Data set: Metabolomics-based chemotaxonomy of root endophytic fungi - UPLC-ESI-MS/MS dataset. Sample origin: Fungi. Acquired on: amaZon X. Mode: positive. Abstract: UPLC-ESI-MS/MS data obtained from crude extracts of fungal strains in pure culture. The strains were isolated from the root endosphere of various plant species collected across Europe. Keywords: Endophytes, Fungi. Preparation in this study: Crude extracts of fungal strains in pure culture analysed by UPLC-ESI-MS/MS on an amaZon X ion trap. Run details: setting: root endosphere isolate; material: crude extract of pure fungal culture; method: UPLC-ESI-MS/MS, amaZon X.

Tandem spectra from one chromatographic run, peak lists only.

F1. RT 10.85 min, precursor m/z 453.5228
189.158	17
245.142	24
267.125	30
273.171	27
279.150	18
291.195	17
297.214	24
333.170	20
339.215	19
359.240	30
369.146	19
389.390	25
397.270	43
399.318	17
405.272	44
417.256	46
419.260	27
423.367	55
424.286	25
435.284	100
436.314	45
437.276	47

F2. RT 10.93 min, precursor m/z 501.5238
225.193	11
267.227	21
268.191	7
277.207	22
307.241	28
309.242	14
323.076	19
347.286	7
351.123	11
363.111	26
364.108	8
375.139	26
377.183	22
391.187	12
403.316	100
404.317	31
421.352	67
422.384	17
431.228	12
445.256	35
446.170	8
485.238	8

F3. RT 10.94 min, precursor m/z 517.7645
275.204	15
277.165	11
293.192	10
299.203	9
307.232	11
309.280	10
339.067	17
363.205	12
375.225	9
379.095	15
391.156	18
393.154	20
401.303	30
419.317	51
420.304	14
421.306	9
433.195	9
437.318	100
438.332	28
439.316	12
447.182	11
461.192	20

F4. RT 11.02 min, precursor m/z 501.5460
195.144	8
265.200	8
267.204	12
277.224	21
307.249	32
309.252	14
323.088	11
347.252	8
351.124	10
363.131	19
375.140	28
377.167	24
391.188	9
403.330	100
404.338	30
405.228	8
417.250	10
421.298	53
422.297	18
431.179	10
445.183	30
446.234	12

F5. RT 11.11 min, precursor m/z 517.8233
267.206	11
293.264	9
309.227	12
327.095	10
339.050	14
363.282	7
367.157	12
375.250	8
379.152	22
391.137	15
393.178	17
401.263	25
402.378	9
419.297	48
420.348	13
421.243	8
437.315	100
438.312	22
439.330	12
447.189	8
461.172	24
462.186	10

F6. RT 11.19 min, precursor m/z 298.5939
114.109	20
167.049	4
169.178	16
173.021	7
187.178	56
191.146	11
199.928	13
204.927	6
209.053	12
255.115	17
261.928	24
268.288	100
279.090	73
280.116	29
281.179	20

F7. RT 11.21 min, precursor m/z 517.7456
239.138	7
281.175	8
293.154	10
299.126	8
309.192	25
325.245	8
339.111	14
367.112	9
375.320	11
379.154	19
381.156	8
391.120	13
393.165	23
401.352	26
407.180	8
419.288	57
420.261	14
433.209	11
437.336	100
438.322	33
447.171	8
461.203	21

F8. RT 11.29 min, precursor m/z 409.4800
183.146	19
197.151	19
231.159	26
247.123	30
259.123	24
265.144	48
267.180	57
271.158	79
281.219	37
283.148	55
285.162	79
295.191	30
299.183	28
311.187	29
325.236	19
335.235	28
339.217	34
353.184	100
354.221	30
367.214	20
373.276	88
391.264	70

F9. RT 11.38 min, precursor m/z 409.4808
159.156	28
195.096	18
215.155	20
217.129	22
231.102	34
247.044	18
265.202	29
267.180	31
269.215	26
271.107	42
281.181	22
283.185	100
284.196	18
285.190	46
295.303	26
311.250	19
323.233	27
339.225	19
353.234	54
373.301	37
389.280	23
391.314	71

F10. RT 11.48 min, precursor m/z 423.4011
209.193	8
225.130	27
237.122	22
239.183	11
241.107	7
267.107	14
279.142	19
285.115	13
293.131	9
307.175	7
319.226	11
321.244	11
333.303	9
335.257	34
353.166	13
363.251	100
364.257	44
367.238	20
377.303	11
403.414	8
405.232	79
406.250	22

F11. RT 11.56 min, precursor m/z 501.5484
209.098	8
225.212	14
267.191	20
277.185	17
279.208	13
307.224	25
308.230	10
309.261	12
323.079	15
347.338	9
351.091	9
363.165	17
375.119	16
377.150	28
403.305	100
404.295	30
405.351	9
417.216	10
421.353	57
422.364	19
431.268	11
445.209	30

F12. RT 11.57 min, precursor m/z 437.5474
183.123	13
195.113	12
207.065	13
223.112	10
265.140	10
269.201	12
277.222	9
293.123	12
294.296	10
299.172	13
305.104	9
311.137	17
317.188	11
333.235	20
345.189	11
361.332	28
362.210	10
381.264	9
401.290	33
419.297	100
420.342	52
421.310	28

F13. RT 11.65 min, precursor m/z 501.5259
209.181	9
225.206	9
265.201	9
267.216	20
277.194	14
279.157	10
307.226	31
309.227	16
323.140	15
351.129	13
363.122	18
365.154	11
375.153	22
377.162	20
391.151	10
403.306	100
404.307	29
405.291	10
421.308	43
422.335	20
431.243	14
445.222	38

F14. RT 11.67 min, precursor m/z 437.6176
223.139	8
229.163	8
233.145	10
239.146	86
263.165	13
267.196	12
281.153	11
293.166	15
295.141	9
307.192	14
313.163	11
335.206	9
353.225	12
361.245	14
381.235	9
401.296	17
402.329	7
403.262	10
418.270	7
419.279	86
420.322	31
421.318	100

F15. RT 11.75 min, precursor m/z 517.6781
195.108	7
275.178	8
309.223	14
321.246	8
325.257	16
339.112	11
367.091	11
375.261	10
379.100	25
391.131	16
393.189	26
401.305	28
402.414	7
419.310	80
420.307	17
421.296	17
433.151	10
437.328	100
438.324	37
439.344	14
447.191	8
461.203	23

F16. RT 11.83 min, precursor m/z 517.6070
267.197	13
293.169	12
309.240	15
325.248	21
367.154	20
379.213	23
381.246	10
391.128	14
393.160	28
401.333	29
402.278	10
419.301	63
420.310	22
421.260	22
437.309	100
438.339	42
439.301	12
447.196	18
461.194	26
462.186	17
499.327	16
501.318	10

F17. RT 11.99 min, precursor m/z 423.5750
211.174	22
245.155	45
249.147	29
261.189	50
267.243	42
273.149	26
279.149	43
281.214	30
285.184	89
297.211	25
299.169	92
309.228	32
313.130	34
325.209	40
339.156	26
353.198	28
367.277	100
368.216	25
387.273	31
405.311	81
406.260	24
407.312	25

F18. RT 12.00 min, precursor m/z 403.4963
237.161	15
249.091	13
251.166	34
253.155	15
262.143	14
263.131	12
265.211	15
267.170	14
277.157	66
279.177	24
291.189	16
293.247	17
305.235	22
307.237	100
319.253	28
333.236	37
347.276	29
359.237	12
360.249	22
361.232	19
387.289	29
388.293	21

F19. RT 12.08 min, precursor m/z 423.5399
245.139	37
261.154	24
267.202	53
269.183	27
270.220	20
279.140	37
282.272	22
285.162	40
295.153	37
296.184	49
297.173	25
299.140	46
309.231	25
311.274	29
313.203	27
353.154	22
364.334	22
367.226	47
387.274	28
404.366	100
405.316	79
407.307	37

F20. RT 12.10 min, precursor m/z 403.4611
195.095	16
237.211	24
249.120	15
251.149	64
253.151	26
263.177	19
265.176	31
267.172	23
277.181	72
279.199	37
283.274	17
291.193	17
293.201	39
307.212	100
319.187	23
321.258	15
333.214	47
347.236	47
359.227	20
360.251	31
387.267	32
388.239	16

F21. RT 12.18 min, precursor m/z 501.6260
183.075	8
251.161	9
265.219	11
267.238	20
277.173	19
307.236	24
308.310	9
309.237	11
319.224	10
323.105	12
363.089	22
375.165	15
377.163	31
403.340	100
404.287	28
405.260	12
417.203	14
421.328	56
422.348	15
431.232	11
445.234	29
446.208	10

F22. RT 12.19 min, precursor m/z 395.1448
227.133	10
237.153	8
249.162	9
251.189	39
253.198	12
255.140	11
265.229	8
267.172	22
269.165	36
271.161	12
293.230	43
297.152	7
307.172	20
311.201	98
312.202	20
325.254	17
335.267	16
337.218	12
375.267	36
376.357	13
377.277	100
378.299	29

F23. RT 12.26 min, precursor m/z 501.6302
225.131	7
265.164	8
267.203	14
277.185	16
279.242	9
307.261	26
309.208	11
323.090	13
333.231	6
351.163	7
363.163	16
375.148	15
377.180	16
403.329	100
404.319	23
417.259	7
421.353	46
422.332	14
423.305	20
431.134	9
445.225	23
446.235	7

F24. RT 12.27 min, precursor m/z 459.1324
315.196	100
316.202	18
333.211	18
334.238	3
439.342	3

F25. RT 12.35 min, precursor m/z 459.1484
315.195	100
316.197	19
333.191	51
334.195	10
421.401	3
439.303	5
441.393	3

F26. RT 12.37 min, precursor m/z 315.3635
105.095	52
121.120	26
135.117	22
143.128	37
145.158	70
147.097	63
149.023	21
157.056	40
159.141	29
171.085	45
173.126	59
185.162	60
189.222	34
191.053	43
197.136	21
199.078	100
209.128	21
213.140	29
219.107	28
231.083	23
245.131	32
296.299	32

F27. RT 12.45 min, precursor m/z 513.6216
311.176	27
312.223	6
325.181	3
339.150	3
351.199	2
365.231	5
366.334	2
375.286	3
376.343	3
406.374	2
407.314	2
417.279	9
418.288	6
435.315	51
436.306	22
453.256	7
465.284	2
477.354	4
495.270	100
496.290	21

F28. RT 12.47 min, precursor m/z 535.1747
221.084	13
268.866	24
293.110	4
294.178	3
312.240	3
359.241	8
377.117	8
379.272	8
435.303	4
437.209	6
438.906	9
441.712	7
457.228	5
475.276	100
476.242	22
476.486	5
504.365	5
505.242	4
514.834	3
515.309	15
516.260	11
517.317	8

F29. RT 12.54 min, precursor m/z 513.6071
293.215	2
311.169	14
312.135	6
325.273	3
339.232	5
351.153	2
365.270	8
366.149	2
379.286	3
417.326	10
418.324	5
435.307	39
436.295	16
452.277	4
453.263	8
454.325	4
466.226	2
477.356	6
494.342	2
495.270	100
496.290	19

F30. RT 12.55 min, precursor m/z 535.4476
157.125	8
278.252	8
321.961	8
363.277	12
384.179	7
405.247	10
419.354	14
437.359	10
456.300	10
459.292	25
473.338	10
475.297	100
476.335	30
477.332	71
497.327	11
498.262	9
515.365	74
516.129	29
516.350	33
517.272	32
519.242	8
531.438	9

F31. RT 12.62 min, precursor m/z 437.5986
157.133	28
259.169	40
267.229	42
275.188	29
281.214	29
293.176	27
295.210	25
299.210	72
307.235	57
309.283	23
311.183	38
313.206	69
321.202	32
331.224	26
337.292	32
339.129	33
363.263	26
381.270	91
382.271	47
401.283	89
419.291	100
420.293	33

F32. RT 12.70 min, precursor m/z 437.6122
209.104	30
259.134	32
263.153	24
267.192	46
275.133	29
293.222	20
299.150	73
307.301	38
309.254	46
311.208	27
313.233	42
321.199	25
335.213	27
339.202	28
351.256	24
353.232	24
367.246	20
381.242	76
382.244	27
401.271	49
419.298	100
420.378	31

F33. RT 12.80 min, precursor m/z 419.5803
251.167	8
263.200	7
265.173	19
267.145	13
277.140	11
278.231	9
291.084	8
293.168	12
295.203	33
297.207	11
305.250	18
307.225	38
308.203	7
309.206	17
319.219	9
321.220	19
325.218	9
349.211	9
363.258	21
377.244	11
401.292	100
402.333	31

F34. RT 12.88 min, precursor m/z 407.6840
223.121	10
229.135	21
237.170	10
257.138	10
263.159	43
265.124	9
267.204	32
269.187	29
281.174	26
283.185	17
293.180	15
297.192	9
307.219	36
309.242	19
319.237	13
323.230	10
333.308	14
351.250	31
365.343	14
389.276	100
390.341	23
391.353	18

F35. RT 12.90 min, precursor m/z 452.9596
215.142	3
269.220	2
310.265	10
312.386	100
313.359	20
405.428	6
406.377	4
417.343	11
418.396	3
423.336	77
424.338	26
433.318	3
435.341	32
436.271	12

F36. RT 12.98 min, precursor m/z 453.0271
307.208	5
309.207	5
311.183	4
313.361	9
325.196	4
365.158	5
375.378	6
393.292	6
407.324	9
411.349	14
413.269	4
417.310	11
418.327	4
421.309	6
423.366	11
424.428	4
425.341	47
426.338	9
433.309	3
434.271	3
435.332	100
436.321	25

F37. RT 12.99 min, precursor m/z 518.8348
265.204	10
269.208	12
283.300	13
295.179	18
309.224	16
311.276	44
367.146	33
377.240	15
381.132	14
393.143	100
394.168	14
403.337	42
404.299	15
407.157	30
419.272	13
421.320	70
422.283	16
435.149	11
437.302	17
439.322	82
440.374	23
449.172	10

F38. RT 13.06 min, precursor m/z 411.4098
173.121	7
175.126	7
191.126	26
192.098	3
201.163	4
213.138	5
215.147	10
227.142	3
231.136	4
267.134	8
269.193	5
309.209	2
323.217	4
391.293	2
393.309	100
394.265	28

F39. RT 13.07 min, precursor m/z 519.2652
269.266	14
283.265	15
295.213	22
309.177	14
311.282	77
323.272	12
333.364	10
365.347	15
367.163	29
381.116	22
393.156	93
394.184	30
395.138	13
403.347	61
404.327	18
407.181	49
421.280	95
422.168	14
422.366	14
437.319	22
439.321	100
440.342	27

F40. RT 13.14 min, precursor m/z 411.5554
173.172	10
175.052	9
189.115	3
191.061	22
192.121	4
201.125	3
213.079	6
215.141	7
217.133	2
227.098	2
231.105	3
267.196	5
295.212	3
309.079	2
323.221	4
393.281	100
394.275	25
395.299	6

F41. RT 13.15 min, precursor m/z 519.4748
269.198	12
295.203	16
309.261	13
311.267	46
312.320	11
323.216	9
337.273	9
355.228	9
365.268	14
367.124	31
377.271	11
381.166	20
393.126	87
394.111	20
395.163	17
403.311	36
404.331	10
407.187	31
421.264	86
422.363	22
439.325	100
440.340	29

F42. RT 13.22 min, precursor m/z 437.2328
267.240	11
269.216	10
283.223	15
295.198	12
297.263	8
299.165	9
311.212	13
313.206	100
314.236	21
323.228	17
325.304	14
327.245	12
341.326	9
353.262	10
363.306	10
367.266	20
377.323	10
381.256	17
401.306	16
409.327	9
419.316	100
420.322	23

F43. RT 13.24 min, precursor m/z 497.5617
295.206	11
313.184	35
314.209	6
323.210	7
325.221	4
327.243	4
335.205	3
341.250	14
342.284	3
353.237	5
367.272	11
377.309	5
381.226	3
401.352	7
409.328	3
419.326	41
420.340	13
437.352	100
438.302	22
439.367	3
455.315	15
456.303	3

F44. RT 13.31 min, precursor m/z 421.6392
183.145	6
209.070	5
213.147	7
225.169	7
251.202	11
265.224	9
267.208	9
269.176	7
277.219	25
279.255	7
283.206	17
295.190	10
297.226	9
307.225	37
308.242	6
309.278	10
311.257	7
347.269	10
351.242	8
365.261	20
403.327	100
404.325	29

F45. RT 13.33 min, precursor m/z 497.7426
283.177	5
295.233	10
313.177	29
314.216	10
323.256	6
325.281	4
327.161	5
341.217	17
349.190	3
353.248	6
363.293	3
367.235	16
377.283	8
401.289	5
409.259	4
419.296	42
420.291	8
437.307	100
438.307	24
439.386	8
455.290	12
456.368	4

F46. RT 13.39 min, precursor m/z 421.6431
225.161	7
251.184	7
265.174	9
267.261	8
269.231	11
277.174	17
283.156	5
295.180	7
297.237	7
307.262	20
308.250	7
309.233	12
310.222	5
319.220	5
323.262	5
335.282	6
337.260	5
351.260	13
365.263	12
366.335	5
403.308	100
404.282	22

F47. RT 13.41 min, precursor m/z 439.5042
267.272	5
269.247	7
295.238	9
301.186	3
309.232	15
310.242	4
311.279	22
312.223	3
313.199	100
314.211	23
323.243	5
327.194	33
328.232	8
339.282	6
341.228	30
342.217	6
355.202	4
365.301	4
403.360	23
404.331	6
421.336	58
422.331	18

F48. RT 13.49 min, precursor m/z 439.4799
183.096	5
199.110	7
269.199	10
295.185	11
301.187	23
307.318	9
309.258	20
311.276	27
313.214	100
314.209	26
325.270	6
327.238	31
328.271	10
339.300	8
341.233	36
342.294	7
355.241	5
403.321	39
404.352	10
420.316	11
421.348	80
422.353	24

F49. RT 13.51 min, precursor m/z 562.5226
269.206	10
287.170	15
309.269	11
311.260	17
312.285	5
313.199	100
314.222	17
323.216	3
324.379	4
355.250	5
403.319	25
421.338	34
422.341	8
434.221	3
437.288	4
438.317	5
439.327	97
440.359	24
501.269	7
504.261	3
543.393	6
544.287	3

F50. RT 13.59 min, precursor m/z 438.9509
213.133	12
269.210	17
275.204	10
283.222	22
285.246	26
287.180	78
288.137	10
295.196	10
297.228	11
299.157	11
309.260	11
311.231	22
313.195	38
325.237	47
326.290	21
327.269	54
328.206	16
341.230	18
419.345	100
420.353	23
421.349	69
422.355	18

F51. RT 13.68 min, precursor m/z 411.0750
173.137	11
175.095	6
191.129	5
199.092	5
227.184	6
265.201	7
267.163	29
269.177	10
283.195	18
284.175	7
285.180	13
287.195	8
295.253	6
297.194	26
298.194	8
309.202	10
311.264	14
353.346	7
391.293	100
392.286	28
393.308	30
394.320	6

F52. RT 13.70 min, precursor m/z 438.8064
239.161	17
267.183	8
269.196	14
283.152	16
285.237	12
287.197	23
299.181	10
301.169	8
309.242	13
311.273	12
313.177	42
314.188	9
325.195	13
327.218	14
341.305	12
367.277	10
381.238	10
403.252	10
419.307	66
420.354	31
421.327	100
422.330	22

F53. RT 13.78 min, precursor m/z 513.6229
327.193	9
329.200	4
345.194	10
355.287	4
356.287	5
357.300	5
369.259	7
370.258	7
371.215	7
383.296	10
389.258	10
435.357	13
436.310	5
451.319	14
452.374	32
453.369	100
454.361	32
471.348	17
472.302	6
477.301	10
495.319	37
496.324	12

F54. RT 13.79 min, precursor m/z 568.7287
177.073	3
297.314	2
313.225	3
327.137	5
357.066	4
371.221	16
423.421	2
463.404	3
510.974	5
533.359	6
534.386	2
535.394	3
549.426	13
550.581	8
551.408	100
552.387	30
553.329	9
555.977	11

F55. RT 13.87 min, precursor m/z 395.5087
185.083	5
215.150	5
237.161	10
241.139	12
251.184	24
252.189	6
253.213	13
269.203	28
270.206	10
271.229	12
283.259	9
293.205	42
294.231	8
297.192	9
307.244	20
308.249	6
311.240	92
312.246	25
325.217	12
335.262	7
377.302	100
378.294	26

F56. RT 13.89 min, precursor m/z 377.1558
129.112	14
142.130	15
157.111	100
158.066	12
159.091	60
171.130	75
172.106	13
183.113	27
185.165	28
195.131	26
197.120	53
199.205	13
209.111	21
211.135	31
225.188	34
249.125	42
250.155	23
251.212	62
253.158	65
293.184	49
299.073	16
307.205	18

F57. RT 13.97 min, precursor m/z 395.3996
199.129	6
227.174	10
241.168	10
251.155	17
253.180	6
267.139	5
269.227	26
270.211	9
271.184	10
283.239	8
293.262	22
294.293	4
297.252	4
307.262	15
311.226	62
314.238	6
325.223	5
337.282	6
375.253	10
376.319	34
377.274	100
378.270	13

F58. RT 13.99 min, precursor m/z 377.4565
157.100	77
159.097	42
171.085	52
183.104	18
195.101	22
197.116	28
199.162	14
223.082	15
224.106	18
225.160	48
227.214	18
237.096	24
250.091	23
251.117	42
252.131	22
253.175	32
279.173	72
293.155	60
297.216	100
307.203	15
321.172	14
359.212	15

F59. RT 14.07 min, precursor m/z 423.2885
157.135	5
199.101	4
211.140	4
239.152	6
253.180	11
267.201	10
269.240	18
285.212	12
295.263	7
297.207	93
298.226	17
309.266	62
310.250	15
311.276	75
312.261	21
321.183	6
325.224	33
326.184	6
335.264	4
403.299	7
405.352	100
406.315	32

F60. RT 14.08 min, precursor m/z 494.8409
235.175	4
239.131	4
242.276	10
270.317	100
283.189	13
307.147	3
309.180	3
353.242	5
380.337	3
383.139	3
418.242	3
435.268	7
438.085	3
449.280	4
450.339	5
460.490	3
475.369	6
476.321	14
476.834	4
477.337	25
478.401	18
479.452	16
